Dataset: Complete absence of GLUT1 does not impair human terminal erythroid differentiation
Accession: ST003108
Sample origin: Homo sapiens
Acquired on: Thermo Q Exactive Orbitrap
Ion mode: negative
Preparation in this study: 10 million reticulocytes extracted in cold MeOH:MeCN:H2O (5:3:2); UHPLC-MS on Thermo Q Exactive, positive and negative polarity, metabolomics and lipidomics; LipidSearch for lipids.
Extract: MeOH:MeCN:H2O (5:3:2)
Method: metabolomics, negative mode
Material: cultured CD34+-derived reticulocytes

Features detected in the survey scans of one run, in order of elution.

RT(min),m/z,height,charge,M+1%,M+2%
3.74,461.116,2.7e4,-,-,-
3.74,804.613,2.6e4,-,-,-
3.74,156.065,2.4e4,-,-,-
3.74,790.562,2.3e4,-,-,-
3.74,189.076,2.1e4,-,-,-
3.74,199.097,2.0e4,-,-,-
3.74,111.007,2.0e4,-,-,-
3.74,118.898,1.3e4,-,-,-
3.74,125.096,1.3e4,-,-,-
3.74,109.039,1.2e4,-,-,-
3.75,100.932,6.2e4,-,-,-
3.75,185.060,5.5e4,-,-,-
3.75,143.070,5.3e4,-,-,-
3.75,121.943,5.2e4,-,-,-
3.75,161.044,5.2e4,-,-,-
3.75,101.023,4.2e4,-,-,-
3.75,224.027,4.0e4,-,-,-
3.75,98.023,3.8e4,-,-,-
3.75,185.081,3.0e4,-,-,-
3.75,169.065,2.8e4,-,-,-
3.75,114.055,2.7e4,-,-,-
3.75,96.921,2.0e4,-,-,-
3.75,315.075,1.9e4,-,-,-
3.75,144.044,1.7e4,-,-,-
3.75,96.008,1.7e4,-,-,-
3.75,111.019,6.6e4,-,-,-
3.75,165.836,5.8e4,-,-,-
3.75,163.839,5.5e4,-,-,-
3.75,297.047,5.4e4,-,-,-
3.75,130.086,5.4e4,-,-,-
3.75,235.973,5.2e4,-,-,-
3.75,240.058,5.0e4,-,-,-
3.75,192.958,4.2e4,-,-,-
3.75,241.056,4.0e4,-,-,-
3.75,161.934,3.9e4,-,-,-
3.75,190.014,3.9e4,-,-,-
3.75,482.254,3.6e4,2,48,-
3.75,225.025,3.5e4,-,-,-
3.75,229.144,3.1e4,-,-,-
3.75,173.117,2.8e4,-,-,-
3.75,103.039,2.7e4,-,-,-
3.75,131.070,2.6e4,-,-,-
3.75,480.309,2.6e4,-,-,-
3.75,116.070,2.6e4,-,-,-
3.75,243.160,2.5e4,-,-,-
3.75,87.044,2.1e4,-,-,-
3.75,151.039,2.0e4,-,-,-
3.75,100.002,2.0e4,-,-,-
3.75,118.028,1.9e4,-,-,-
3.75,115.002,1.8e4,-,-,-
3.75,201.905,1.7e4,-,-,-
3.75,119.033,1.6e4,-,-,-
3.75,315.181,1.5e4,-,-,-
3.75,159.102,1.5e4,-,-,-
3.76,131.016,5.6e4,-,-,-
3.76,100.966,4.7e4,-,-,-
3.76,127.896,3.9e4,-,-,-
3.76,242.176,3.7e4,-,-,-
3.76,185.117,2.8e4,-,-,-
3.76,147.945,2.3e4,-,-,-
3.76,108.900,1.5e4,-,-,-
3.76,215.993,1.5e4,-,-,-
3.76,168.988,1.0e4,-,-,-
3.77,242.903,6.4e4,-,-,-
3.77,378.852,6.3e4,-,-,-
3.77,279.870,6.0e4,-,-,-
3.77,280.866,5.9e4,-,-,-
3.77,103.002,5.8e4,-,-,-
3.77,416.814,5.2e4,-,-,-
3.77,301.907,5.2e4,-,-,-
3.77,204.941,5.1e4,-,-,-
3.77,358.844,4.7e4,-,-,-
3.77,154.918,4.7e4,-,-,-
3.77,179.943,4.3e4,-,-,-
3.77,241.907,4.3e4,-,-,-
3.77,436.821,3.8e4,-,-,-
3.77,101.059,3.7e4,-,-,-
3.77,78.964,3.2e4,-,-,-
3.77,118.968,3.1e4,-,-,-
3.77,554.346,3.1e4,-,-,-
3.77,144.973,3.0e4,-,-,-
3.77,203.944,2.8e4,-,-,-
3.77,342.885,2.1e4,-,-,-
3.77,199.133,2.1e4,-,-,-
3.77,282.919,2.0e4,-,-,-
3.77,74.023,2.0e4,-,-,-
3.77,303.903,1.9e4,-,-,-
3.77,224.947,1.9e4,-,-,-
3.77,294.896,1.8e4,-,-,-
3.77,103.955,1.7e4,-,-,-
3.77,156.915,1.4e4,-,-,-
3.77,164.071,1.3e4,-,-,-
3.77,292.900,6.5e4,-,-,-
3.77,155.001,6.1e4,-,-,-
3.77,98.954,5.9e4,-,-,-
3.77,376.856,5.7e4,-,-,-
3.77,201.949,5.2e4,-,-,-
3.77,124.967,4.1e4,-,-,-
3.77,164.888,3.0e4,-,-,-
3.77,99.970,2.6e4,-,-,-
3.77,254.961,2.5e4,-,-,-
3.77,374.860,2.5e4,-,-,-
3.77,315.894,2.5e4,-,-,-
3.77,319.918,2.3e4,-,-,-
3.77,141.981,2.2e4,-,-,-
3.77,199.953,2.1e4,-,-,-
3.77,132.029,2.1e4,-,-,-
3.77,296.883,2.1e4,-,-,-
3.77,156.996,1.9e4,-,-,-
3.77,256.922,1.8e4,-,-,-
3.77,306.076,1.7e4,-,-,-
3.77,155.946,1.6e4,-,-,-
3.77,97.974,1.6e4,-,-,-
3.77,265.148,1.6e4,-,-,-
3.77,291.903,1.5e4,-,-,-
3.77,294.887,1.3e4,-,-,-
3.77,143.977,1.2e4,-,-,-
3.77,241.181,1.1e4,-,-,-
3.78,376.226,6.7e4,-,-,-
3.78,317.922,6.0e4,-,-,-
3.78,299.912,4.7e4,-,-,-
3.78,118.941,4.5e4,-,-,-
3.78,231.175,3.6e4,-,-,-
3.78,314.894,3.2e4,-,-,-
3.78,173.957,2.4e4,-,-,-
3.78,140.982,2.4e4,-,-,-
3.78,346.056,2.2e4,-,-,-
3.78,133.013,2.0e4,-,-,-
3.78,161.888,1.9e4,-,-,-
3.78,337.796,1.2e4,-,-,-
3.78,204.903,1.2e4,-,-,-
3.78,329.288,1.1e4,-,-,-
3.79,159.893,5.0e4,-,-,-
3.79,156.894,4.6e4,-,-,-
3.79,95.979,3.0e4,-,-,-
3.79,161.893,3.0e4,-,-,-
3.79,164.894,3.0e4,-,-,-
3.79,158.892,2.8e4,-,-,-
3.79,263.475,2.2e4,-,-,-
3.79,311.169,1.3e4,-,-,-
3.79,460.245,1.1e4,-,-,-
3.79,436.200,9.9e3,-,-,-
3.79,172.141,9.0e3,-,-,-
3.79,176.883,8.0e3,-,-,-
3.80,160.892,5.3e4,-,-,-
3.80,242.872,5.1e4,-,-,-
3.80,239.871,4.5e4,-,-,-
3.80,122.022,2.4e4,-,-,-
3.80,406.273,1.3e4,-,-,-
3.80,478.167,1.2e4,-,-,-
3.80,562.906,1.1e4,-,-,-
3.80,271.228,1.1e4,-,-,-
3.80,275.879,9.7e3,-,-,-
3.80,274.353,9.4e3,-,-,-
3.80,224.927,8.8e3,-,-,-
3.80,222.931,8.8e3,-,-,-
3.80,113.950,8.4e3,-,-,-
3.80,77.968,8.0e3,-,-,-
3.80,175.042,6.5e3,-,-,-
3.80,74.960,2.5e4,-,-,-
3.80,256.846,1.2e4,-,-,-
3.80,584.357,1.2e4,-,-,-
3.80,159.014,7.0e3,-,-,-
3.80,139.986,6.3e3,-,-,-
3.80,297.243,5.7e3,-,-,-
3.81,426.022,3.6e4,-,-,-
3.81,314.336,2.1e4,-,-,-
3.81,154.974,1.5e4,-,-,-
3.81,154.883,1.3e4,-,-,-
3.81,280.450,1.2e4,-,-,-
3.81,196.983,6.7e3,-,-,-
3.81,292.891,5.3e3,-,-,-
3.82,166.974,1.9e4,-,-,-
3.82,286.934,1.5e4,-,-,-
3.82,257.925,1.1e4,-,-,-
3.82,321.081,1.0e4,-,-,-
3.82,392.258,1.0e4,-,-,-
3.82,259.920,7.6e3,-,-,-
3.83,112.039,4.4e4,-,-,-
3.83,180.951,9.9e3,-,-,-
3.83,87.018,6.8e3,-,-,-
3.83,230.916,6.4e3,-,-,-
3.84,264.952,5.8e4,-,-,-
3.84,138.909,3.9e4,-,-,-
3.84,137.995,2.5e4,-,-,-
3.84,178.883,2.4e4,-,-,-
3.84,139.974,1.8e4,-,-,-
3.84,125.899,1.6e4,-,-,-
3.84,80.010,1.6e4,-,-,-
3.84,394.302,1.1e4,-,-,-
3.84,108.020,9.5e3,-,-,-
3.84,202.938,9.0e3,-,-,-
3.84,338.894,7.4e3,-,-,-
3.84,220.887,6.7e3,-,-,-
3.84,86.023,6.6e3,-,-,-
3.84,108.005,6.6e3,-,-,-
3.84,119.000,6.0e3,-,-,-
3.84,140.985,5.5e3,-,-,-
3.85,161.099,2.8e4,-,-,-
3.85,154.927,2.7e4,-,-,-
